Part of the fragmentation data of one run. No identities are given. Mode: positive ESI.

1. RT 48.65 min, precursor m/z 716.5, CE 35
575.5   1000

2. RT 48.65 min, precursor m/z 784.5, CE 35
277.3   22
611.5   281
643.4   1000
724.4   27
752.3   568

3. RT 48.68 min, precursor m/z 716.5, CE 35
575.5   1000

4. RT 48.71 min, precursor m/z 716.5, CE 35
575.5   1000

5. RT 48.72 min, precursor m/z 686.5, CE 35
292.1   29
318.4   27
341.3   42
342.2   28
347.3   26
356.9   29
357.6   37
383.5   33
393.4   27
419.4   26
429.5   47
430.5   62
431.3   33
440.1   35
477.6   30
484.6   25
489.5   36
506.4   52
531.9   36
545.4   40
587.4   38
588.4   51
615.7   43
625.8   31
640.8   46
667.6   278
668.4   1000
669.4   106

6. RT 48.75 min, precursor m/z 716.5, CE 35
575.5   1000

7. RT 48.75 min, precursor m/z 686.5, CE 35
335.3   35
342.6   22
407.6   24
429.0   21
430.2   65
431.2   94
477.4   25
506.4   74
573.8   29
587.4   25
627.8   31
632.9   30
642.6   26
650.4   28
651.3   38
668.3   1000
669.3   47

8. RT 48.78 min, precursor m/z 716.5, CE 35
575.5   1000

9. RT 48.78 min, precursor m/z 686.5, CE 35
293.5   23
341.0   30
343.1   21
347.4   24
351.4   24
367.2   20
391.4   42
413.4   36
429.1   40
430.2   23
431.1   78
506.5   60
524.3   35
573.6   35
587.6   28
588.4   34
594.5   28
606.8   23
611.3   25
615.6   21
633.4   37
640.5   26
642.6   46
667.8   311
668.5   1000
669.2   88

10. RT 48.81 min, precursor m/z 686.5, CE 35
255.4   29
334.7   33
340.8   24
347.5   39
355.2   30
357.2   31
360.2   21
364.8   27
387.3   31
421.2   23
427.3   22
429.0   59
430.2   35
431.1   90
489.3   29
495.3   21
506.4   39
524.2   32
570.8   38
574.6   27
587.3   36
588.5   34
611.6   26
627.5   34
641.1   31
667.6   276
668.5   1000
669.3   37

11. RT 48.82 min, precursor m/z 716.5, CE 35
575.5   1000

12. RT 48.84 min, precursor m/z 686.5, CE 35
327.6   20
357.0   32
373.3   22
429.2   39
431.1   76
461.6   24
489.7   26
506.4   88
573.5   29
574.7   22
627.6   28
640.5   32
651.4   23
667.6   208
668.4   1000
669.5   43

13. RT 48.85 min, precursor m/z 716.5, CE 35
575.5   1000

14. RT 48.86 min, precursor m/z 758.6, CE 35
364.5   260
377.4   272
383.7   252
413.3   346
429.3   542
476.4   483
478.2   702
481.7   641
497.5   282
502.7   1000
519.4   520
520.7   322
535.5   419
545.8   363
577.4   653
599.7   541
616.7   505
617.6   274
627.6   281
659.4   480
670.7   338
695.5   294
711.4   586
720.9   416
722.0   614
739.6   864
741.0   760
741.7   279

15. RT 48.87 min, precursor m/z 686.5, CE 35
269.3   22
340.9   26
385.6   29
427.4   24
429.1   24
431.1   56
506.5   52
509.3   25
574.2   22
588.4   27
626.4   31
627.4   36
633.4   33
640.7   27
649.9   35
667.7   174
668.5   1000
669.3   42

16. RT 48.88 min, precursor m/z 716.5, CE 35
575.5   1000

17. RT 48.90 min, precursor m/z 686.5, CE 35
343.1   25
429.3   30
430.3   22
431.2   35
506.3   67
545.6   39
587.5   30
588.4   29
598.2   21
626.5   35
627.8   20
640.2   39
651.0   28
667.8   207
668.5   1000
669.5   53

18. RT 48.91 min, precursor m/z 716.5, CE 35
575.5   1000

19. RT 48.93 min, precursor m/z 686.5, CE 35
341.2   22
428.7   29
430.1   24
431.2   45
506.4   84
523.9   23
588.7   26
640.6   36
667.7   136
668.4   1000
669.3   33

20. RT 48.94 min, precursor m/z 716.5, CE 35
575.5   1000

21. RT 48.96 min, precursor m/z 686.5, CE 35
356.9   21
425.5   22
429.0   22
430.3   77
431.2   66
506.4   78
524.2   23
587.6   26
588.7   36
626.3   23
627.6   24
640.7   28
654.6   20
666.6   29
667.5   40
668.4   1000
669.3   21

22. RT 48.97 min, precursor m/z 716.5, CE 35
575.5   1000

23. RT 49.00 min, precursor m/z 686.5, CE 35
341.0   36
431.0   51
457.3   21
506.3   60
668.4   1000

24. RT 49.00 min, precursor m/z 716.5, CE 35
575.5   1000

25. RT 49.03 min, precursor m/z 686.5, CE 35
341.1   26
429.0   37
430.8   109
506.3   115
545.3   22
573.5   35
627.0   23
627.8   23
636.4   23
667.9   180
668.5   1000
669.5   33

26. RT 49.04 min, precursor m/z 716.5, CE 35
575.5   1000

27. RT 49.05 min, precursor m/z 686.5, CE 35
195.3   120
233.3   117
295.4   180
329.8   140
341.1   121
347.7   114
349.3   338
351.2   139
357.3   124
397.3   209
429.8   169
432.0   318
451.5   183
477.3   123
481.5   280
485.3   135
557.2   310
581.5   259
589.6   195
595.3   127
599.3   127
627.3   200
628.7   180
629.6   414
640.9   322
643.5   125
668.8   623
669.6   1000

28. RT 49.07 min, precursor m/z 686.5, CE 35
429.0   22
430.1   28
431.0   51
506.6   35
573.5   25
641.0   62
666.7   28
668.4   1000
669.3   36

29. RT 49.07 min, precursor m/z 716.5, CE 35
575.5   1000

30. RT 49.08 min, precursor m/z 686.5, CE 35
277.2   51
309.4   57
311.2   57
335.9   55
341.5   57
342.3   56
349.2   98
369.1   80
377.6   80
383.4   66
425.2   64
429.7   83
430.9   202
432.2   91
443.4   53
489.7   50
503.6   54
524.9   94
557.4   102
599.7   61
625.3   60
627.5   115
629.6   177
632.5   73
640.9   109
641.9   57
655.3   240
669.3   1000

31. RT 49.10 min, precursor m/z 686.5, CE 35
293.3   22
331.4   44
343.1   59
347.3   33
357.3   29
365.3   23
403.3   22
428.9   73
429.8   40
430.9   110
481.1   21
485.3   23
488.3   31
506.5   107
527.4   26
561.3   21
574.3   25
588.6   28
640.8   96
667.8   352
668.4   1000
669.3   55

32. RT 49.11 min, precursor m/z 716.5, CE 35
575.5   1000

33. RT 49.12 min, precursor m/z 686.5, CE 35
343.1   97
349.2   104
356.0   104
360.6   111
395.2   119
399.3   100
405.6   188
409.0   99
431.5   248
432.2   163
447.1   103
481.3   236
497.4   95
507.0   104
525.7   102
546.7   111
549.6   91
589.6   263
599.6   107
627.6   227
628.5   184
629.3   229
640.9   110
643.1   193
652.3   120
655.4   207
666.4   91
669.4   1000

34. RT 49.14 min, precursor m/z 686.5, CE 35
269.3   21
282.2   20
341.1   33
343.1   29
348.1   35
397.4   22
407.4   27
429.0   63
430.2   60
431.0   81
506.4   71
627.3   22
641.0   42
643.1   23
666.9   29
667.8   109
668.4   1000
669.4   41

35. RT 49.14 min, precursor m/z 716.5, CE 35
575.5   1000

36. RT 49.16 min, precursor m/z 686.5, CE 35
251.4   62
343.2   171
349.5   97
361.5   66
383.4   72
407.6   87
425.3   102
430.1   95
432.3   108
449.4   63
481.4   70
487.5   122
497.4   77
499.5   117
515.6   179
555.4   62
557.4   75
575.7   64
589.7   144
599.4   150
627.3   151
629.4   213
640.9   162
641.6   125
655.2   194
667.2   114
668.8   129
669.4   1000

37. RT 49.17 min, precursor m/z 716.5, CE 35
575.5   1000

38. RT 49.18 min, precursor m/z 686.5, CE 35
313.6   27
327.2   27
329.5   31
341.2   44
343.2   31
347.5   25
348.3   20
392.4   32
429.0   58
430.0   94
431.2   169
481.2   55
486.9   22
506.3   70
513.5   35
523.8   22
528.9   35
538.3   26
542.4   26
545.6   26
554.8   22
573.9   74
574.7   41
587.3   36
637.2   23
667.7   275
668.4   1000
669.3   41

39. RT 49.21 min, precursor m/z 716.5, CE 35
575.5   1000

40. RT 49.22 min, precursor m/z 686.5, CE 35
331.5   22
340.9   24
342.2   29
343.2   63
347.5   53
349.4   26
357.2   42
428.7   57
430.0   35
431.1   183
466.9   25
477.3   26
506.5   68
514.7   24
519.7   20
522.5   26
554.0   25
562.4   24
574.4   32
587.8   23
588.6   35
627.5   36
639.5   27
640.8   89
649.5   36
667.7   284
668.4   1000
669.4   49

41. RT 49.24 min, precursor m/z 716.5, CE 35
575.5   1000

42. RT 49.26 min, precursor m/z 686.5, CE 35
243.3   35
269.3   45
341.1   85
343.2   94
356.3   37
357.3   61
385.7   46
429.0   211
430.1   142
431.2   295
435.3   47
441.4   44
447.0   45
489.8   37
497.7   82
511.5   39
545.0   37
574.7   47
587.0   36
588.1   80
588.7   105
632.9   44
640.5   70
651.2   43
659.0   41
667.6   376
668.4   1000
669.5   50

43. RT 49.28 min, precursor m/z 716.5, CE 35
575.5   1000

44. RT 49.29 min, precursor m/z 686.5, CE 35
309.1   36
317.3   41
340.9   64
342.1   46
343.0   143
361.3   38
377.2   35
397.7   44
416.4   59
429.0   154
430.2   128
431.2   309
477.2   52
481.3   33
506.5   85
509.6   37
514.7   46
545.7   36
599.4   59
626.6   35
627.7   88
629.4   50
639.7   37
650.3   46
651.6   44
667.8   361
668.5   1000
669.5   224

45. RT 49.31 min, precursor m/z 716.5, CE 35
519.5   22
575.5   1000

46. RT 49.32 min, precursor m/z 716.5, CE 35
439.3   48
461.4   38
519.5   228
575.5   1000
576.6   110

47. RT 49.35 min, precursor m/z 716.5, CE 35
519.5   39
575.5   1000

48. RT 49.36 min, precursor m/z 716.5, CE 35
439.3   99
461.4   51
519.4   476
520.4   26
575.5   1000
576.6   505

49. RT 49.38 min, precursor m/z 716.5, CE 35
519.4   46
575.5   1000

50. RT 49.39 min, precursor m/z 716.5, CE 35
439.3   88
461.5   41
519.4   376
575.5   1000
576.5   177

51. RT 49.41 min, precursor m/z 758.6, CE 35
323.3   253
441.6   186
452.6   219
453.5   185
476.3   315
478.3   378
479.5   268
496.3   293
497.4   282
502.8   365
503.7   220
509.1   164
519.7   162
571.4   190
599.7   490
615.7   260
651.0   173
661.2   168
697.7   367
699.6   213
703.8   237
713.8   176
721.7   294
722.8   240
738.5   488
739.4   1000
740.7   571
741.6   247

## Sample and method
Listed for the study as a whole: Medicago truncatula, blank sample
MS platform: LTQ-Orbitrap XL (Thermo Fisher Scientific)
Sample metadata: tissue: shoot; organism: Medicago truncatula; cultivar: Jemalong A17
Project: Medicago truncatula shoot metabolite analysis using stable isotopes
